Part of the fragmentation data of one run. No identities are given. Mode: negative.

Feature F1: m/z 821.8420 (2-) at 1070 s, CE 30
112.9854 <100> / 173.4846 <70> / 173.4935 <22> / 180.9728 <44> / 238.9322 <24> / 248.9609 <68> / 306.9191 <47> / 316.9481 <55> / 374.9062 <30> / 384.9353 <30>

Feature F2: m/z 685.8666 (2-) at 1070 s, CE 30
112.9854 <100> / 173.4846 <56> / 173.4937 <15> / 180.9729 <21> / 238.9316 <60> / 248.9607 <69> / 306.9186 <54> / 316.9477 <42> / 374.9063 <29> / 384.9364 <18>

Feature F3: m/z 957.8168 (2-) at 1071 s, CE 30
112.9857 <100> / 148.8165 <32> / 148.8249 <39> / 148.8347 <73> / 148.8438 <35> / 148.8522 <35> / 148.8609 <22> / 173.4907 <40> / 248.9607 <49> / 316.9484 <26>

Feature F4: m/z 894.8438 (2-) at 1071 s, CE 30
112.9855 <100> / 173.4812 <10> / 173.4903 <29> / 180.9727 <26> / 248.9608 <94> / 316.9479 <62> / 384.9354 <35> / 452.9229 <20> / 520.9120 <15> / 588.8973 <14>

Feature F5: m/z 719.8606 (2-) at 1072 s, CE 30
102.9565 <18> / 112.9855 <100> / 173.4839 <20> / 180.9729 <28> / 238.9315 <45> / 248.9606 <76> / 306.9189 <58> / 316.9475 <35> / 374.9073 <24> / 384.9350 <18>

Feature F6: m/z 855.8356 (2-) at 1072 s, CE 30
112.9854 <83> / 173.4860 <93> / 180.9731 <24> / 238.9328 <24> / 248.9606 <100> / 306.9195 <27> / 316.9486 <35> / 374.9087 <21> / 442.8954 <20> / 452.9306 <18>

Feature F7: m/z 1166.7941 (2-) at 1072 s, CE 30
112.9853 <62> / 173.4836 <100> / 173.4933 <60> / 180.9732 <19> / 248.9608 <60> / 252.5786 <16> / 406.3748 <17> / 807.5391 <16> / 1344.7963 <18> / 1464.3573 <20>

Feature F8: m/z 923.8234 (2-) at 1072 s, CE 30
112.9855 <43> / 173.4856 <100> / 173.4948 <13> / 248.9604 <31> / 306.9191 <12> / 316.9477 <24> / 405.8896 <10> / 734.8881 <10> / 1011.1347 <10> / 1371.7026 <10>

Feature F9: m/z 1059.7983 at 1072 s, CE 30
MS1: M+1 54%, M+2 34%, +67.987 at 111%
100.8806 <24> / 112.9852 <100> / 180.9725 <28> / 195.9952 <25> / 248.9605 <47> / 273.9505 <23> / 291.3452 <24> / 305.0523 <25> / 333.0116 <23> / 640.2944 <28>

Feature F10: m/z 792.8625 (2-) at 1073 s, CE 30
112.9855 <40> / 173.4910 <4> / 180.9729 <18> / 248.9606 <100> / 316.9479 <76> / 384.9353 <27> / 452.9229 <10> / 520.9114 <3>

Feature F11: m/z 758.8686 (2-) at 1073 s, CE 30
112.9855 <72> / 173.4889 <26> / 180.9730 <27> / 248.9606 <100> / 316.9478 <58> / 384.9357 <34> / 418.8299 <4> / 452.9236 <21> / 520.9089 <11> / 588.8973 <5>

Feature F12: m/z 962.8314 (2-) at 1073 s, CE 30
112.9854 <100> / 173.4834 <28> / 173.4929 <21> / 180.9730 <28> / 248.9604 <62> / 316.9474 <55> / 324.6525 <10> / 384.9360 <20> / 452.9227 <9> / 520.9126 <9>

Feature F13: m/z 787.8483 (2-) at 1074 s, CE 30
112.9856 <100> / 173.4843 <95> / 173.4934 <34> / 180.9727 <40> / 238.9319 <59> / 248.9607 <97> / 306.9190 <54> / 316.9481 <60> / 374.9065 <51> / 442.8929 <31>

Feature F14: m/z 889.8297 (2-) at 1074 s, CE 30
112.9855 <93> / 173.4838 <100> / 173.4932 <55> / 180.9726 <21> / 238.9313 <23> / 248.9602 <87> / 316.9477 <43> / 384.9364 <30> / 611.2841 <20> / 1027.4220 <23>

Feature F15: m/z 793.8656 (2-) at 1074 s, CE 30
112.9855 <62> / 173.4888 <49> / 180.9733 <26> / 248.9606 <100> / 249.9639 <29> / 316.9481 <60> / 317.9515 <29> / 384.9363 <25> / 385.9398 <14> / 452.9236 <9>

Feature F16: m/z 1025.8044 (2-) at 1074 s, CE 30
78.3923 <26> / 112.9852 <89> / 173.4834 <100> / 173.4929 <66> / 180.9727 <35> / 248.9609 <47> / 407.2224 <31> / 407.2660 <29> / 1006.1909 <26> / 1752.1080 <32>

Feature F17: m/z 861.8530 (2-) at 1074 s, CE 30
112.9855 <79> / 148.8306 <28> / 148.8400 <17> / 173.4893 <23> / 180.9732 <30> / 248.9605 <100> / 249.9642 <33> / 316.9479 <80> / 317.9509 <24> / 384.9353 <39>

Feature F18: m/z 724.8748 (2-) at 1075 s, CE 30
112.9855 <42> / 173.4916 <3> / 180.9730 <28> / 248.9606 <100> / 316.9479 <60> / 384.9354 <15> / 452.9223 <4>

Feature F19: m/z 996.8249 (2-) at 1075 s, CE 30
112.9856 <68> / 173.4841 <36> / 173.4933 <16> / 180.9729 <22> / 248.9605 <98> / 316.9479 <100> / 384.9349 <52> / 452.9245 <36> / 520.9107 <12> / 1640.4843 <9>

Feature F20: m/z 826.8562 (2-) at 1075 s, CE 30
112.9855 <100> / 173.4848 <24> / 180.9728 <31> / 248.9605 <99> / 279.2329 <37> / 316.9478 <80> / 384.9348 <41> / 452.9228 <28> / 520.9107 <21> / 766.5396 <15>

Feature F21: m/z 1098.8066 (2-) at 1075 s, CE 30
112.9854 <46> / 173.4879 <100> / 180.9726 <15> / 248.9601 <26> / 316.9486 <19> / 380.7895 <10> / 384.9352 <10> / 1052.4612 <9> / 1073.5563 <9> / 1751.9792 <9>

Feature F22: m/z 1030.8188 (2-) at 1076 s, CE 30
112.9855 <100> / 164.8466 <14> / 173.4857 <89> / 180.9728 <38> / 248.9605 <73> / 316.9487 <54> / 384.9359 <35> / 385.9394 <14> / 1032.3517 <14> / 1999.2572 <17>

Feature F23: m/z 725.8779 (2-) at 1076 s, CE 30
112.9855 <64> / 113.9890 <7> / 173.4828 <10> / 173.4925 <13> / 180.9729 <32> / 248.9606 <100> / 249.9642 <38> / 316.9480 <55> / 317.9511 <27> / 384.9350 <14>

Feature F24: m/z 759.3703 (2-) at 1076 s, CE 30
112.9855 <84> / 173.4867 <14> / 180.9730 <33> / 248.9605 <100> / 249.9642 <4> / 316.9479 <72> / 384.9356 <37> / 452.9225 <17> / 520.9107 <8> / 588.8986 <4>

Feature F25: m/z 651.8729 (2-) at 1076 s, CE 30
102.9565 <30> / 112.9855 <100> / 148.8345 <39> / 173.4862 <25> / 180.9729 <33> / 238.9320 <51> / 248.9607 <77> / 306.9186 <69> / 316.9484 <31> / 374.9072 <26>

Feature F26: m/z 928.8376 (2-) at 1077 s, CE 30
112.9855 <50> / 173.4906 <7> / 180.9731 <20> / 248.9605 <100> / 316.9478 <89> / 384.9354 <54> / 452.9231 <27> / 520.9114 <6> / 588.8976 <4> / 1696.4127 <4>

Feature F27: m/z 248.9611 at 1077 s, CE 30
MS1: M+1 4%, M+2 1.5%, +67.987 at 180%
112.9854 <100>

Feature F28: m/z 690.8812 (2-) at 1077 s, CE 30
112.9855 <94> / 173.4862 <13> / 180.9731 <33> / 248.9606 <100> / 316.9479 <70> / 316.9690 <4> / 384.9357 <32> / 418.8296 <6> / 452.9232 <15> / 520.9117 <4>

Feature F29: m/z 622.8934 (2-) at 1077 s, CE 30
112.9855 <98> / 173.4838 <7> / 173.4932 <5> / 180.9730 <34> / 248.9605 <100> / 316.9478 <58> / 384.9361 <22> / 418.8308 <4> / 452.9226 <4> / 520.9115 <3>

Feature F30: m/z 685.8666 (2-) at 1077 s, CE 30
112.9855 <100> / 173.4835 <27> / 173.4930 <24> / 180.9729 <39> / 238.9321 <57> / 248.9608 <79> / 306.9189 <58> / 316.9491 <30> / 374.9066 <26> / 384.9358 <20>

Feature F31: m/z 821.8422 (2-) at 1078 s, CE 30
112.9856 <82> / 173.4856 <100> / 180.9728 <28> / 238.9314 <19> / 248.9603 <71> / 306.9198 <27> / 316.9477 <38> / 374.9068 <21> / 384.9375 <21> / 1519.4988 <16>

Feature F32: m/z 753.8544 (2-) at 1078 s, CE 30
112.9856 <76> / 173.4900 <100> / 180.9729 <18> / 238.9320 <32> / 248.9605 <70> / 306.9192 <35> / 316.9468 <36> / 374.9060 <26> / 442.8929 <16> / 1217.6560 <9>

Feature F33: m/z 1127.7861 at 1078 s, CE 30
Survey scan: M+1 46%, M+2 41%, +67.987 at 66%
112.9853 <100> / 122.8426 <32> / 160.1757 <30> / 184.1791 <31> / 188.8235 <29> / 202.8712 <28> / 437.2687 <32> / 494.8151 <39> / 724.4611 <33>

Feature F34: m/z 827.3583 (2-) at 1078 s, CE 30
112.9855 <93> / 148.8329 <15> / 148.8419 <8> / 173.4915 <8> / 180.9728 <30> / 248.9606 <100> / 316.9480 <79> / 384.9357 <36> / 452.9225 <25> / 520.9102 <19>

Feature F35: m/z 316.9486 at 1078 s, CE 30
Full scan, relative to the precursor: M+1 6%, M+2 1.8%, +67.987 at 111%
112.9851 <100>

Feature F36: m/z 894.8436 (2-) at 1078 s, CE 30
112.9854 <89> / 173.4841 <58> / 173.4937 <29> / 180.9729 <37> / 248.9606 <100> / 316.9481 <65> / 384.9353 <45> / 452.9230 <29> / 520.9107 <20> / 588.8964 <11>

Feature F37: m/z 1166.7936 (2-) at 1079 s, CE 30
112.9854 <52> / 115.2768 <10> / 173.4899 <100> / 248.9607 <31> / 405.8860 <9> / 470.2513 <10> / 949.0859 <10> / 1130.2859 <9> / 1408.5056 <10> / 1538.4601 <11>

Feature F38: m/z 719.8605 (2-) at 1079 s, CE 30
102.9566 <28> / 112.9855 <100> / 173.4850 <81> / 173.4942 <23> / 238.9325 <48> / 248.9603 <79> / 306.9187 <29> / 316.9479 <44> / 374.9063 <32> / 384.9344 <24>

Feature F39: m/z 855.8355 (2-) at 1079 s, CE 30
112.9856 <100> / 173.4873 <86> / 180.9732 <37> / 238.9318 <47> / 248.9605 <84> / 306.9192 <44> / 316.9476 <36> / 360.4773 <26> / 384.9354 <29> / 442.8930 <29>

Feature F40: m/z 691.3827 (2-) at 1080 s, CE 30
112.9855 <93> / 148.8293 <7> / 148.8391 <5> / 173.4921 <4> / 180.9730 <30> / 248.9606 <100> / 249.9643 <5> / 316.9479 <63> / 384.9356 <24> / 452.9230 <11>

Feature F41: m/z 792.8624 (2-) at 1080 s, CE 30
112.9855 <38> / 173.4908 <6> / 180.9730 <19> / 248.9606 <100> / 316.9479 <70> / 384.9356 <25> / 452.9231 <10> / 520.9104 <3> / 588.9001 <2>

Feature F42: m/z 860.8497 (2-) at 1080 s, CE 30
112.9855 <40> / 173.4836 <9> / 173.4935 <6> / 180.9729 <21> / 248.9605 <100> / 316.9478 <91> / 384.9356 <43> / 452.9227 <17> / 520.9097 <6> / 588.8939 <3>

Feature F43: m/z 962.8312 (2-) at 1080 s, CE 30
112.9855 <89> / 173.4901 <69> / 180.9730 <39> / 248.9604 <100> / 316.9477 <68> / 384.9361 <19> / 452.9228 <15> / 520.9104 <19> / 1148.6608 <13> / 1772.3586 <14>

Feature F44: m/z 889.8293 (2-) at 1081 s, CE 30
112.9853 <63> / 173.4837 <100> / 173.4931 <62> / 180.9729 <35> / 248.9604 <48> / 316.9490 <28> / 828.6049 <21> / 898.4407 <19> / 929.6913 <19> / 1205.8910 <23>

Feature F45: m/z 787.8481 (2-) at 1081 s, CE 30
112.9856 <80> / 173.4896 <100> / 180.9731 <26> / 238.9326 <24> / 248.9604 <62> / 306.9203 <27> / 316.9503 <35> / 384.9373 <15> / 406.5680 <14> / 503.6076 <16>

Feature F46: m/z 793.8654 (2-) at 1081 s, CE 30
112.9855 <73> / 173.4882 <53> / 180.9731 <25> / 248.9606 <100> / 249.9638 <34> / 316.9479 <66> / 317.9510 <31> / 384.9358 <29> / 385.9387 <11> / 520.9099 <10>

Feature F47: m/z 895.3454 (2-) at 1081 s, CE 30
112.9855 <100> / 173.4893 <39> / 180.9731 <31> / 248.9605 <89> / 316.9479 <51> / 384.9359 <39> / 452.9232 <26> / 520.9103 <15> / 588.8978 <9> / 1601.2671 <6>

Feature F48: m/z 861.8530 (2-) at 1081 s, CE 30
112.9855 <100> / 173.4883 <88> / 180.9728 <24> / 248.9607 <90> / 249.9639 <27> / 316.9485 <69> / 317.9516 <27> / 384.9359 <31> / 385.9397 <21> / 520.9131 <10>

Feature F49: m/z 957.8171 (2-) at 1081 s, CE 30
112.9855 <84> / 173.4827 <91> / 173.4925 <100> / 183.7849 <22> / 248.9608 <29> / 316.9488 <23> / 646.6182 <22> / 869.4752 <22> / 1095.9800 <21> / 1696.3687 <21>

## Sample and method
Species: Helicoverpa armigera
Mass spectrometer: Thermo Fusion Tribrid Orbitrap
Sample: treatment: artificial diet (control); material: whole larvae; method: negative mode; time: mid response (12-24 h); medium: artificial diet; chromatography: Reversed phase; ACQUITY UPLC HSS T3 (100 x 2.1mm,1.8um)
Data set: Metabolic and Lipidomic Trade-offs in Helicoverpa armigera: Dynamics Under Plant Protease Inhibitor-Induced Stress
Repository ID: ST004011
